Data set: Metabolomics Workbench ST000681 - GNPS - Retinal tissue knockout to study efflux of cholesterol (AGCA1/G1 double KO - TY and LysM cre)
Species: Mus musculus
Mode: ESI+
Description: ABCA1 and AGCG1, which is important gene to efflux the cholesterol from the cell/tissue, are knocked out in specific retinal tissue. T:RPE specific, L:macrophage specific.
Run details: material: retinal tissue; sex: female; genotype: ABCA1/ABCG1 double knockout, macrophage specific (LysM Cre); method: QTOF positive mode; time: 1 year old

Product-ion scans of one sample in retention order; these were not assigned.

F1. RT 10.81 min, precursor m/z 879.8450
s (>40%) | 871.7745
m (10-40%) | 578.5212 579.5354 580.5375 601.5177 606.5517
w (<10%) | 577.5156 605.5496

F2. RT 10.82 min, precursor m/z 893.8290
s (>40%) | 879.8190 881.8334 893.8271
m (10-40%) | 578.5201 579.5297 580.5385 606.5485 871.7751
w (<10%) | 577.5192 846.6719

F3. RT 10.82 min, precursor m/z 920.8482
s (>40%) | 879.8229 893.8343 920.8455
m (10-40%) | 578.5190 580.5389 606.5535 846.6768 858.7106 871.7713 881.8299

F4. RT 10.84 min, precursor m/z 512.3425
s (>40%) | 512.3420
m (10-40%) | 256.2675 327.2010 495.3585
w (<10%) | 88.1174 133.0859 159.1014 283.2597 283.2689 495.4080

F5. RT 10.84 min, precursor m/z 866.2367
s (>40%) | 579.5323
m (10-40%) | 580.5514 580.9218 581.2903
w (<10%) | 253.2514 577.6922 581.1187 581.4730 581.6755 864.0552

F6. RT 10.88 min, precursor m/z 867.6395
s (>40%) | 579.5320 580.5353
w (<10%) | 253.2510 578.6922 581.9253 582.1191 582.2985 582.4808 865.0529

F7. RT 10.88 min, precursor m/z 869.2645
s (>40%) | 579.5350 580.5380 581.5396
m (10-40%) | 582.5422

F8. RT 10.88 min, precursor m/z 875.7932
s (>40%) | 580.5386 581.5421 582.5438 869.8304
m (10-40%) | 579.5353 868.8229 875.7857

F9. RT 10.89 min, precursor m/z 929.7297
s (>40%) | 580.5345 581.5397 582.5422 869.8287 871.7700 875.7857 929.7316
m (10-40%) | 579.5344 868.8246

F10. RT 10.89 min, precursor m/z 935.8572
s (>40%) | 871.7704 875.7800 929.7284
m (10-40%) | 580.5366 581.5415 582.5448 868.8310 869.8306
w (<10%) | 579.5325

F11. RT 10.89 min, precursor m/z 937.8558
s (>40%) | 88.1128 869.8314 871.7675 875.7842 929.7322 935.8183
m (10-40%) | 579.5353 580.5410 581.5408 868.8191

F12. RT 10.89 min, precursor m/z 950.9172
s (>40%) | 937.8892
m (10-40%) | 871.7742 929.7308 950.9031
w (<10%) | 102.1281 579.5372 581.5444 869.8277 875.7826 935.8185

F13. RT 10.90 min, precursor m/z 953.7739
s (>40%) | 871.7733 937.8905 953.7755
m (10-40%) | 929.7369 950.9083
w (<10%) | 579.5320 875.7869

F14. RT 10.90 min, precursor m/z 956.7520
s (>40%) | 871.7734 956.7498
m (10-40%) | 937.8840 953.7754
w (<10%) | 655.5647 950.9101

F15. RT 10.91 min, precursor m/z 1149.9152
s (>40%) | 871.7732 956.7472
m (10-40%) | 953.7753 956.8613 1149.9296
w (<10%) | 655.5659

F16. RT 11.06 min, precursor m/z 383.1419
s (>40%) | 301.1406
m (10-40%) | 380.2782
w (<10%) | 149.0232

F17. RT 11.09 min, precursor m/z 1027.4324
s (>40%) | 899.8087 916.7772
m (10-40%) | 611.8796 916.3409 1027.4303
w (<10%) | 612.8846 634.9392

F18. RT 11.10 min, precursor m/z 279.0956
s (>40%) | 149.0228
m (10-40%) | 121.0283 205.0857
w (<10%) | 149.8222

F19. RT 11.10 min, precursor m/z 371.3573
s (>40%) | 149.0225 371.3582
m (10-40%) | 121.0280
w (<10%) | 148.1190 162.1335

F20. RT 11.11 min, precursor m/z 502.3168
s (>40%) | 369.3490
m (10-40%) | 371.3556 502.3162
w (<10%) | 88.1119 386.3791

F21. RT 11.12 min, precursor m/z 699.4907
s (>40%) | 661.5892 699.4933
m (10-40%) | 369.3506 579.5341 601.5153
w (<10%) | 293.2415 502.3137

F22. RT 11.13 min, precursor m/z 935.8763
s (>40%) | 579.5358 661.5897 699.4927 764.5782 935.8831
m (10-40%) | 601.5146 623.5026 764.5302
w (<10%) | 369.3475 764.7666

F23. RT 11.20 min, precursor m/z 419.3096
s (>40%) | 149.0220 234.1842 276.1935
m (10-40%) | 161.0954 220.1303 233.1887 419.3050
w (<10%) | 176.0231 178.1203 301.1337

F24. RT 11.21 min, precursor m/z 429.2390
s (>40%) | 429.2375
m (10-40%) | 149.0225 165.0902 234.1873 276.1960 419.2724 419.3163
w (<10%) | 275.1612 301.1419 371.1637

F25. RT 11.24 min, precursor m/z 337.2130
s (>40%) | 59.0628 301.1428
m (10-40%) | 337.2151
w (<10%) | 303.1466

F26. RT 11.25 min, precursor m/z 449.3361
s (>40%) | 413.2661
m (10-40%) | 59.0625 449.3392
w (<10%) | 301.1415

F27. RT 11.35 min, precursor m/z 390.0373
s (>40%) | 149.0228
m (10-40%) | 265.1508
w (<10%) | 205.0879 223.0927 239.1400

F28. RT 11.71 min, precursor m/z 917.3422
s (>40%) | 612.8797 917.3472
m (10-40%) | 613.8911
w (<10%) | 611.8753

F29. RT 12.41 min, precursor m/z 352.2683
s (>40%) | 74.0977
m (10-40%) | 324.3268
w (<10%) | 289.2035 307.2118 324.2068 324.2376 335.2155

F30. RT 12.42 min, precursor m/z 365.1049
s (>40%) | 352.2426 352.3589 365.1094
m (10-40%) | 320.2946
w (<10%) | 149.0225 203.0535 324.3286
